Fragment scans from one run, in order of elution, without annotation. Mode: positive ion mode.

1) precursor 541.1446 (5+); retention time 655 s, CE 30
190.1200 13
199.1254 78
199.6273 15
207.6386 20
221.1386 100
221.6402 18
229.6519 31
243.1518 45
243.6534 12
251.6647 29
256.1643 16
265.1649 26
270.8407 18
273.6779 25
283.1752 25
285.5159 17
295.6906 17
300.1918 22
305.8677 13
309.1907 17
314.8676 15
317.7054 17
327.2022 16
328.7105 15
329.5418 12
339.7174 17
353.2173 18
534.3353 26
534.5353 25
534.7347 29
534.9373 17
537.9395 14
591.3655 14
634.8973 13
635.3914 16
679.4151 13

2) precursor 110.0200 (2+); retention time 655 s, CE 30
67.8994 100
67.9034 59
69.6491 19
78.2882 19
97.4271 62
121.8493 20

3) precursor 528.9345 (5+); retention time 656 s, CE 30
190.1207 15
199.1253 80
199.6273 16
207.6385 15
221.1385 100
221.6408 23
229.6519 23
239.1491 7
243.1516 37
243.6513 9
251.6651 22
252.1672 8
265.1646 23
265.6671 10
270.8405 24
273.6797 9
279.8391 8
282.1916 8
283.1753 18
285.5169 12
295.6912 15
300.1911 11
309.1915 13
314.8704 8
317.9563 10
327.2031 13
353.2172 10
371.2292 8
547.3379 8
591.3704 8
634.7380 11
635.3865 12
696.4330 10
819.5079 8
1036.5298 8
1942.4277 7

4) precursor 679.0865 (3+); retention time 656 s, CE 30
146.0939 7
149.0232 14
155.0993 9
175.0965 8
177.1121 53
193.0496 42
194.0528 6
199.1250 12
205.1070 13
221.1383 24
221.6383 6
229.6521 9
237.0758 100
238.0791 21
243.1513 12
243.6510 7
251.6644 11
265.1646 8
265.6612 7
273.6775 7
281.1016 9
283.1750 6
287.6759 5
295.6910 5
325.1277 6
327.2021 4
662.8601 4
664.0833 6
664.4139 10
673.4139 9
673.7470 15
674.0802 7
679.0873 33
855.5200 5
863.5411 4
899.5566 4

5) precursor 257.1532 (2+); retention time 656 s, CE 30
55.0548 20
60.0813 30
67.0547 22
69.0704 27
79.0545 7
81.0701 30
83.0856 7
85.0285 100
86.9899 5
88.0394 35
91.0541 8
93.0698 8
95.0854 24
97.1011 7
105.0698 12
107.0491 14
107.0855 7
109.1011 15
119.0491 5
119.0855 9
121.0645 6
133.0647 11
133.1010 6
144.1018 11
147.5886 32
154.5965 28
161.6042 16
162.1127 56
168.6120 22
175.6199 8
270.1699 6
282.1703 7
284.1848 6
296.1854 9
324.2177 7
426.2673 9

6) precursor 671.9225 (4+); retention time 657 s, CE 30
193.0497 47
199.1255 53
207.6386 23
221.1387 86
221.6406 14
229.6520 34
237.0760 60
243.1516 32
251.6647 38
265.1646 19
270.8409 17
273.6783 36
281.1022 16
283.1755 20
285.5160 14
291.1917 13
295.6902 15
300.1907 23
305.8661 19
309.1923 13
320.5438 22
325.1287 20
663.4139 16
663.6646 23
663.9148 18
667.6677 65
667.9174 100
668.1675 57
668.4201 24
668.6675 17
671.9232 53
772.8165 14
816.5106 17
816.8409 19
817.1773 14
831.5219 14

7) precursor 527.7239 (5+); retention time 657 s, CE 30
190.1201 18
197.6255 6
199.1253 73
199.6273 14
207.6389 11
212.1334 7
219.1222 7
221.1387 100
221.6409 18
222.1422 5
229.6521 17
230.1540 5
239.1489 7
243.1517 40
243.6535 11
251.6649 15
265.1645 27
270.8399 8
273.6782 8
279.8408 8
283.1760 24
285.5159 11
287.1786 7
295.6921 6
300.1922 7
309.1912 14
327.2044 13
353.2173 12
371.2276 15
397.2451 7
415.2545 11
459.2822 8
503.3072 6
547.3367 7
591.3546 7
679.4158 8

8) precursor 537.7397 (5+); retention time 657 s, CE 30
190.1202 16
199.1254 66
199.6268 17
207.6400 19
221.1386 100
221.6399 19
222.1409 9
229.6516 30
243.1514 40
243.6530 11
251.6650 32
256.1631 11
265.1651 34
270.8400 17
273.6779 22
283.1761 19
285.5156 19
285.8496 8
287.1400 10
295.6911 14
300.1924 18
309.1913 18
314.8671 11
317.7056 14
320.5435 11
327.2022 12
353.2169 14
397.2430 10
415.2530 10
534.5341 10
564.3597 9
591.3658 10
608.3705 9
634.8914 8
635.3936 12
828.5236 8

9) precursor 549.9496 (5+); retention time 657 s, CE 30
190.1198 12
199.1254 67
199.6272 10
207.6388 17
221.1386 100
221.6404 15
229.6520 30
243.1517 41
251.6648 25
265.1650 26
270.8399 17
273.6779 19
283.1754 21
285.5162 16
295.6918 19
300.1891 24
300.5260 10
309.1920 13
317.7052 12
327.2018 14
328.7113 10
339.7167 14
353.2168 11
371.2277 11
543.1408 22
543.3412 41
543.5408 24
543.7427 10
546.5448 11
546.7481 12
546.9462 16
547.3354 11
591.3624 13
635.3924 15
652.4111 11
679.4174 13

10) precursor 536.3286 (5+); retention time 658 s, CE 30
190.1203 13
199.1252 76
199.6270 12
207.6390 9
212.1334 6
219.1226 6
221.1385 100
221.6402 19
229.6518 16
239.1494 8
243.1515 39
243.6525 12
251.6648 12
265.1642 27
265.6655 8
270.8399 7
273.6779 6
283.1755 18
285.5161 7
287.1780 6
299.0620 6
309.1902 8
327.2018 13
353.2173 8
371.2279 14
385.3103 11
397.2437 6
415.2541 8
459.2837 8
531.5823 7
531.8326 6
547.3331 6
591.3615 6
635.3871 8
679.4181 5
723.4433 6

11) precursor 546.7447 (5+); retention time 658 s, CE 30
190.1193 9
199.1252 73
199.6268 13
207.6384 18
221.1387 100
221.6401 14
229.6518 32
243.1517 38
243.6535 11
251.6648 29
256.1650 9
265.1647 27
270.8400 19
273.6773 23
274.1789 8
283.1745 16
285.5160 25
285.8486 9
287.1777 9
295.6908 17
299.1756 99
300.1909 22
300.5253 9
306.6962 8
309.1900 13
314.8661 16
317.7039 14
327.2018 12
339.7184 11
353.2164 11
422.2422 8
634.8940 11
635.3952 12
679.4131 8
723.4377 8
784.4826 8

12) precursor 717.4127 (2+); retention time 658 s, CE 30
110.0362 18
133.0858 33
149.0234 19
177.1121 12
193.0495 57
194.0529 4
221.1384 4
229.6517 3
237.0758 100
238.0790 9
251.6645 3
281.1018 9
325.1282 5
369.1547 5
699.8948 5
708.9008 11
709.4015 7
717.4139 37
1180.7235 6

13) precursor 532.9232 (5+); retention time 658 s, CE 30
190.1199 19
190.6223 5
193.0496 5
199.1253 83
199.6270 20
207.0656 7
212.1333 7
219.1232 8
221.1385 100
221.6401 20
222.1418 7
229.6522 5
235.8142 6
237.0765 8
239.1481 9
243.1516 44
243.6526 9
251.6650 5
265.1644 23
273.6784 4
279.8425 4
283.1750 23
309.1912 12
327.2018 18
353.2174 8
371.2273 17
372.2336 5
397.2432 4
415.2530 12
459.2817 9
503.3063 6
547.3339 9
591.3572 8
635.3851 5
679.4120 5
723.4339 5

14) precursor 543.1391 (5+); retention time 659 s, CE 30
190.1200 15
191.0921 7
199.1254 67
199.6272 16
207.6386 17
219.1227 11
221.1385 100
221.6406 20
229.6520 35
230.1534 11
239.1489 8
243.1519 51
243.6535 16
251.6646 21
252.1661 7
256.1648 14
256.4991 8
265.1646 39
270.8406 15
273.6776 25
283.1759 20
285.5159 19
295.6917 11
300.1909 14
300.5244 9
309.1920 10
314.8668 15
317.7033 8
327.2018 15
353.2156 16
371.2285 10
397.2441 9
547.3323 10
635.3904 10
652.4090 9
696.4340 7

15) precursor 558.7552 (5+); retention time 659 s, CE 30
199.1255 57
199.6273 10
207.6384 14
221.1387 100
221.6406 15
229.6521 23
243.1515 32
243.6525 12
251.6647 21
265.1647 25
273.6778 20
283.1747 16
291.1909 10
295.6922 19
305.8661 11
309.1917 13
317.7047 15
320.5432 11
327.2013 11
328.9595 10
329.5425 10
339.7182 16
353.2180 12
551.9468 20
552.1462 33
552.3472 33
552.5470 12
555.3515 21
555.5533 21
555.7524 33
555.9526 15
635.3953 12
652.4117 9
656.9117 13
679.4182 10
740.4639 11

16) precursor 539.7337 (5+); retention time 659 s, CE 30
190.1201 15
199.1252 62
199.6268 8
207.6395 5
212.1332 7
219.1231 7
221.1386 100
221.6404 15
222.1422 6
229.6519 14
237.0761 8
239.1489 9
243.1519 47
243.6530 8
250.4886 8
251.6648 22
256.1644 9
265.1653 27
265.6661 7
270.8405 10
273.6768 6
283.1758 22
285.5164 8
285.8495 6
287.1783 9
295.6918 13
309.1909 14
327.1999 18
353.2178 15
371.2285 9
397.2439 9
415.2555 7
459.2797 7
591.3594 10
678.9223 5
679.4207 6

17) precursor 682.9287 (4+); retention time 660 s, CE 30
199.1255 52
205.1071 15
207.6393 19
221.1387 100
221.6404 13
222.1416 12
229.6517 25
237.0758 13
243.1517 35
243.6519 18
251.6647 31
256.1642 11
265.1648 24
265.6644 11
270.8395 13
273.6791 15
276.5158 10
283.1755 18
285.5153 11
300.1911 14
300.5245 10
305.8660 16
309.1900 11
314.8666 13
327.2019 11
353.2175 10
397.2437 11
674.6696 10
678.0739 14
678.6733 40
678.9240 43
679.1779 22
679.4258 18
682.9307 23
767.4788 10
894.8790 12

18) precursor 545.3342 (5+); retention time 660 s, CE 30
190.1199 15
193.0499 4
199.1252 78
199.6270 16
207.6387 7
212.1338 8
219.1231 8
221.1386 100
221.6405 17
222.1417 5
229.6520 13
235.8144 5
239.1487 9
243.1517 45
243.6534 12
251.6648 12
256.1633 7
265.1647 34
270.8401 11
271.1737 5
279.8403 9
283.1754 19
285.5159 9
287.1773 5
309.1920 11
327.2015 15
353.2182 11
371.2259 11
397.2445 5
415.2540 11
459.2805 10
503.3067 4
547.3310 4
591.3585 5
635.3865 5
679.4105 6

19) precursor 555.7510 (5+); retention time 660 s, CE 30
199.1254 65
199.6271 19
207.6386 19
221.1385 100
221.6401 23
222.1416 9
229.6516 36
243.1514 40
243.6535 10
251.6650 34
252.1657 9
256.1640 17
265.1647 31
270.8397 18
273.6779 31
283.1742 20
285.5161 17
291.1916 10
295.6911 21
300.1913 18
305.8668 10
309.1913 15
314.8672 17
317.7046 13
327.2016 16
329.5432 11
339.7181 11
353.2187 10
371.2290 10
394.1694 26
397.2457 10
412.1775 26
496.2006 12
591.3597 8
635.3896 10
679.4167 9

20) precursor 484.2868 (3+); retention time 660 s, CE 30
102.0677 13
107.0490 4
110.0361 18
124.0812 8
131.0701 8
133.0857 63
134.0895 5
149.0236 31
150.0267 4
176.0751 6
177.1116 21
193.0493 99
194.0530 10
221.1392 10
229.6527 7
237.0759 100
238.0794 12
243.1521 5
273.6766 5
281.1010 7
283.1739 4
325.1238 4
331.7876 5
355.2645 5
377.2838 4
377.7086 4
395.2956 9
413.3046 7
431.3162 12
467.3351 6
591.3610 6
621.3941 6
708.9005 8
717.4084 10
717.9178 7
1036.6940 5

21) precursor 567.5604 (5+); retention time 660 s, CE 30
199.1253 67
207.6387 21
221.1386 100
221.6402 24
229.6520 28
243.1521 41
251.6651 26
265.1653 26
270.8400 14
271.1736 13
273.6780 20
283.1747 19
285.5165 20
295.6921 17
300.1911 17
309.1907 14
314.8669 16
317.7044 24
327.2004 14
339.7171 17
344.2202 13
350.7248 13
353.2170 16
560.7521 32
560.9512 51
561.1518 46
561.3503 20
564.1557 27
564.3568 42
564.5557 31
564.7584 16
635.3893 13
645.9022 14
656.9098 14
679.4199 13
740.4635 13

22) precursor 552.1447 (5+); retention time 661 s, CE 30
190.1203 16
191.0915 9
199.1254 69
199.6265 18
207.0664 8
207.6387 19
212.1329 13
219.1228 16
221.1386 100
221.6402 23
229.6514 30
236.6417 9
243.1519 44
243.6522 14
251.6648 28
252.1674 8
256.1663 11
265.1650 42
270.8401 12
273.6786 13
283.1759 20
285.5156 10
291.1911 8
295.6894 10
300.1907 13
309.1918 15
317.7045 12
327.2024 16
353.2166 14
371.2285 15
545.9362 15
549.3400 9
549.5446 10
635.3904 8
652.4129 11
696.4377 9

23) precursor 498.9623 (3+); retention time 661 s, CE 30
103.0388 3
110.0362 16
124.0810 6
131.0702 4
133.0859 49
146.0936 3
149.0235 31
177.1122 21
193.0496 100
194.0533 10
199.1247 4
221.1385 8
229.6521 4
237.0760 85
238.0790 9
243.1513 4
251.6648 4
265.1650 4
281.1033 5
325.1280 3
612.8768 5
613.3804 4
621.3951 4
634.8914 6
635.3941 5
643.4087 6
643.9051 3
730.9150 4
739.4255 9
739.9279 8

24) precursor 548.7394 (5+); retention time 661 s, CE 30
190.1199 18
193.0498 10
199.1256 53
199.6272 13
207.6391 14
219.1226 12
221.1387 100
221.6397 12
229.6525 22
237.0757 21
239.1490 6
243.1516 43
243.6533 10
251.6649 21
256.1635 12
265.1651 25
265.6660 6
270.8397 6
273.6775 11
281.1033 8
283.1764 18
285.5158 13
285.8498 6
295.6920 8
299.1758 9
300.1842 14
300.5279 6
309.1913 9
314.8675 6
327.2018 12
353.2178 7
371.2286 9
415.2544 9
459.2803 5
635.3900 6
679.4169 8

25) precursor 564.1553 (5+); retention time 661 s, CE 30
199.1254 65
199.6275 11
207.6389 17
221.1388 100
221.6400 16
229.6521 34
230.1530 8
243.1519 43
243.6533 12
251.6648 35
256.1643 15
265.1653 30
270.8404 19
273.6780 30
276.5161 9
283.1750 21
285.5160 17
291.1909 8
295.6917 19
300.1924 17
305.8668 11
309.1906 15
314.8664 9
317.7073 12
327.2022 12
328.9617 9
339.7188 14
353.2176 11
371.2280 8
397.2444 8
547.3333 11
561.1547 8
635.3885 13
656.9103 10
679.4190 12
740.4672 9

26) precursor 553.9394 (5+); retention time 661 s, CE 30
190.1201 14
197.6257 5
199.1255 60
199.6269 13
207.6392 7
212.1336 5
219.1230 7
221.1388 100
221.6404 17
222.1418 5
229.6524 14
239.1496 6
243.1517 37
243.6529 10
250.4908 5
251.6647 7
256.1645 9
256.4986 5
265.1649 28
270.8399 7
273.6769 7
283.1753 19
285.5161 6
300.1912 6
309.1909 12
327.2017 13
353.2172 9
371.2277 11
397.2440 6
415.2567 9
459.2798 6
503.3033 7
547.3339 6
591.3601 5
635.3842 5
723.4395 5

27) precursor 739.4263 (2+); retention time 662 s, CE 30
110.0363 20
133.0860 30
149.0235 16
177.1123 10
193.0497 44
221.1388 4
229.6520 3
237.0760 100
238.0795 9
251.6651 3
281.1024 10
325.1287 6
369.1549 6
721.9099 5
730.9137 11
731.4148 5
739.4279 38
1224.7548 6

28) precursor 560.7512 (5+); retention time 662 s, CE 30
199.1255 58
199.6272 8
207.6389 19
221.1388 100
221.6404 10
222.1411 8
229.6518 24
237.0757 10
243.1516 39
243.6524 11
251.6646 21
256.1644 7
265.1647 25
270.8409 13
273.6792 14
283.1751 18
285.5153 17
285.8499 7
291.1911 8
295.6909 12
300.1923 15
300.5252 7
309.1913 16
314.8672 7
315.1996 7
327.2012 11
339.7180 7
353.2176 12
371.2285 10
397.2428 10
415.2543 8
558.1463 9
558.3466 15
558.5480 8
591.3638 7
767.4683 10

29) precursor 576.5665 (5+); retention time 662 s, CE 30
199.1255 67
199.6275 14
207.6387 13
221.1387 100
221.6406 19
229.6521 25
243.1519 41
251.6646 27
265.1649 25
273.6784 16
283.1744 20
295.6918 14
300.1927 13
309.1914 16
314.8668 11
317.7047 15
320.5426 13
327.2024 12
349.8936 12
353.2175 12
361.7323 14
569.5577 45
569.7572 70
569.9564 51
570.1585 28
572.9628 25
573.1632 44
573.3616 34
573.5629 16
635.3942 14
652.4069 11
656.9111 10
679.4165 12
696.4367 12
740.4612 10
784.4892 11

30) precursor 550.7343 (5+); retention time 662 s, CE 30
190.1203 13
197.6255 8
199.1255 84
199.6273 11
207.0657 67
207.6393 5
208.0685 6
212.1335 5
219.1232 10
221.1388 100
221.1610 4
221.6411 14
222.1422 7
229.6522 5
235.8153 4
239.1492 8
243.1518 37
243.6531 10
250.4895 6
265.1645 26
270.8411 4
283.1756 21
285.5158 5
309.1913 11
327.2025 14
353.2167 6
371.2273 13
397.2444 6
415.2553 14
459.2829 11
503.3058 7
533.2576 15
547.3384 6
591.3583 6
635.3853 7
679.4099 4

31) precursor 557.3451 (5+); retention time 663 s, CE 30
199.1252 64
199.6270 18
205.1075 12
207.6389 15
221.1386 100
221.6396 17
229.6521 23
239.1494 9
243.1516 43
243.6528 20
251.6651 35
256.1650 12
265.1637 28
265.6643 18
270.8410 14
273.6773 15
283.1748 16
285.5169 10
285.8488 9
295.6920 12
300.1927 11
309.1913 13
314.8658 14
315.2001 10
317.7051 10
327.2024 16
353.2163 13
371.2290 12
553.5952 25
553.8435 25
554.0956 18
635.3898 8
679.0875 11
679.4140 18
701.4322 8
723.4409 13

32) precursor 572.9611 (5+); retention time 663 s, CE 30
199.1254 66
199.6271 10
207.6392 19
221.1388 100
221.6402 16
222.1423 8
229.6524 34
239.1494 10
243.1517 40
243.6534 9
251.6652 36
265.1653 23
270.8410 12
271.1744 8
273.6783 24
274.1813 12
283.1753 17
285.5159 14
295.6914 16
300.1908 12
300.5258 10
305.8676 9
309.1918 12
314.8653 8
317.7049 14
327.2011 10
329.5424 10
335.2184 9
339.7180 15
353.2186 13
397.2439 10
569.7570 13
635.3959 8
679.4174 13
696.4355 8
740.4640 8

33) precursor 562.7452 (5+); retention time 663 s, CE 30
193.0502 6
199.1254 66
199.6271 10
207.6393 8
212.1332 7
219.1227 7
221.1387 100
221.6403 20
222.1415 6
229.6519 16
237.0762 9
239.1492 7
243.1518 37
243.6543 8
251.6651 11
256.1639 5
265.1647 30
265.6666 5
273.6771 7
279.8397 7
283.1753 18
285.5155 7
285.8492 5
287.1791 6
300.1911 6
309.1909 17
327.2010 13
353.2180 11
371.2274 9
397.2425 7
415.2545 10
459.2795 9
503.3078 6
547.3322 5
635.3872 5
723.4385 5

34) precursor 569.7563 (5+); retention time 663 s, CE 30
199.1254 70
199.6273 12
207.6392 15
219.1233 9
221.1388 100
221.6400 17
222.1418 7
229.6520 31
239.1486 7
243.1519 52
243.6528 14
251.6649 29
252.1666 7
256.1634 10
265.1646 34
270.8399 18
271.1745 9
273.6784 21
283.1760 19
285.5159 15
287.1772 7
295.6907 10
300.1909 11
309.1913 14
314.8674 8
327.2016 13
329.5422 10
353.2175 15
371.2287 8
397.2447 9
415.2538 7
563.5485 9
566.9543 15
567.1553 14
591.3571 7
679.4156 8

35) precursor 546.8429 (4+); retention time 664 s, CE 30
155.0991 18
168.1068 7
175.0970 13
177.1121 100
178.1154 7
199.1251 35
205.1076 17
207.6392 10
221.1386 54
221.6398 10
229.6524 11
243.1508 22
243.6502 21
251.6648 18
265.1645 15
265.6623 16
273.6780 10
283.1748 13
287.6767 14
309.1904 8
309.6892 10
353.2195 8
542.5873 20
542.8384 17
543.0897 14
543.3384 8
635.3931 12
649.7336 8
650.0684 10
657.4028 7
664.4098 7
664.7474 10
679.4170 14
701.4327 7
723.4467 13
767.4649 8

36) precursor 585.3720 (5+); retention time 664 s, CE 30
207.6389 22
221.1385 100
221.6405 15
229.6519 31
243.1518 38
251.6645 26
265.1648 26
270.8401 11
273.6779 20
283.1750 20
285.5158 13
295.6914 22
300.1912 10
309.1917 13
317.7052 11
320.5422 13
327.2023 13
328.7104 11
335.2168 9
339.7172 11
344.2190 10
353.2176 12
371.2273 12
578.3622 29
578.5618 46
578.7625 37
578.9619 21
581.7671 27
581.9667 31
582.1682 38
582.3673 23
652.4069 10
667.9168 10
679.4178 13
696.4387 12
784.4884 10

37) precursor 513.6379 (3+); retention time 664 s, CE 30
110.0362 16
124.0807 4
133.0858 43
149.0234 28
177.1120 18
193.0495 82
194.0529 8
199.1253 4
221.1385 8
229.6521 5
237.0758 100
238.0793 11
251.6651 4
281.1021 5
325.1281 4
369.1547 3
634.8931 6
635.3945 4
643.4062 7
643.9088 4
665.4199 7
761.4410 7
761.9406 5

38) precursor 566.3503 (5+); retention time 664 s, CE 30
194.1386 6
199.1254 72
199.6277 8
207.6384 17
219.1233 13
221.1388 100
221.6405 21
229.6505 27
237.0762 10
239.1484 10
241.4889 7
243.1516 38
243.6535 8
251.6643 23
256.1639 11
265.1637 38
265.6671 7
270.8401 18
271.1740 7
273.6782 18
274.1803 8
283.1749 18
285.5162 18
287.1786 7
291.1920 7
295.6922 13
300.1892 12
309.1905 9
314.8651 8
317.7050 7
327.2012 18
353.2168 10
371.2283 8
397.2438 7
503.3108 6
916.5703 7

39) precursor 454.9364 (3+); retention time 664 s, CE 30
97.4275 4
110.0362 100
110.5378 13
133.0858 42
149.0234 8
176.0758 8
177.1118 12
193.0494 16
198.0886 3
221.1379 6
237.0764 9
251.1202 5
273.1328 9
281.1016 18
295.1462 14
295.6465 4
317.1602 15
317.6604 6
325.1280 14
325.6727 4
369.1544 14
413.1792 6
443.5865 3
740.4615 3

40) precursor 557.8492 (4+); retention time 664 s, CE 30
155.0988 22
168.1069 11
175.0967 10
177.1121 100
199.1252 32
199.6271 7
205.1072 22
207.6384 10
221.1385 52
221.6386 9
229.6519 17
243.1516 22
243.6498 19
249.1326 8
251.6649 12
265.1652 13
265.6623 19
273.6771 10
283.1753 9
287.6763 14
309.1914 7
309.6886 10
329.8747 9
353.2166 9
542.5876 10
553.5933 23
553.8447 24
554.0946 13
554.3438 7
635.3895 13
664.4116 8
679.0865 10
679.4175 19
701.4294 10
723.4406 13
767.4691 10

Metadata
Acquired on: Thermo Scientific Q Exactive Plus
